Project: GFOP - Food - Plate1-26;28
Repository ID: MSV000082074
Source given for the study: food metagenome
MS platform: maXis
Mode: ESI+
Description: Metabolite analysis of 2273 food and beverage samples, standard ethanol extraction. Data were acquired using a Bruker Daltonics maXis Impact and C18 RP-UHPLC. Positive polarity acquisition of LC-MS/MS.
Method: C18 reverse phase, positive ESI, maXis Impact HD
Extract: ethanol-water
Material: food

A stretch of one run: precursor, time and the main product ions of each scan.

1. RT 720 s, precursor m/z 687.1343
W, below 5%: [117.091,467.312,559.514,583.391,670.776,671.119,679.457]
M, 5-25%: [685.437]
VS, above 60% of base peak: [687.133]

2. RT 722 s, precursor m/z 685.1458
M, 5-25%: [438.285,467.313,671.116,671.451,682.461,683.401]
S, 25-60%: [616.491,670.781]
VS, above 60% of base peak: [615.497]

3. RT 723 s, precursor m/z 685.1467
M, 5-25%: [409.267,438.288,447.298,448.302,496.325,525.352,621.411,671.104,682.458,683.366,683.438]
S, 25-60%: [616.495]
VS, above 60% of base peak: [615.498]

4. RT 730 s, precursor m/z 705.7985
W, below 5%: [417.248]
M, 5-25%: [641.509,642.514,686.801,687.140,687.469,690.472,690.792]
VS, above 60% of base peak: [705.800]

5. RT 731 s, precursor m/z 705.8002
W, below 5%: [90.976,475.288,686.786]
M, 5-25%: [641.513,642.506,687.133,690.136,690.459]
VS, above 60% of base peak: [705.798]

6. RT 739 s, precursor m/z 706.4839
W, below 5%: [551.328,641.502,690.130,698.765,704.505]
VS, above 60% of base peak: [706.481]

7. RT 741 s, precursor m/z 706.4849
W, below 5%: [409.266,467.306,679.463,690.125,704.506]
VS, above 60% of base peak: [706.481]

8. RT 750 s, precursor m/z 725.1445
W, below 5%: [475.284]
M, 5-25%: [148.997,685.432,686.440,706.146,706.812,707.147,709.806]
VS, above 60% of base peak: [725.146]

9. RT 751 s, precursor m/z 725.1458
M, 5-25%: [148.995,481.311,685.446,706.145,706.477,706.817,709.475,721.460]
VS, above 60% of base peak: [725.145]

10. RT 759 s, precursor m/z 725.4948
M, 5-25%: [148.997,496.328,685.436]
VS, above 60% of base peak: [725.490]

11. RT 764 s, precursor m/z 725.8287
W, below 5%: [597.462,686.444]
M, 5-25%: [685.432]
VS, above 60% of base peak: [725.829]

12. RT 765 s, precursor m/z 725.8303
W, below 5%: [351.223,447.285,467.301,686.440]
M, 5-25%: [685.436]
VS, above 60% of base peak: [725.828]

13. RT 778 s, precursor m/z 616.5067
M, 5-25%: [107.084,580.501,599.499,614.495]
S, 25-60%: [598.499]
VS, above 60% of base peak: [616.508]
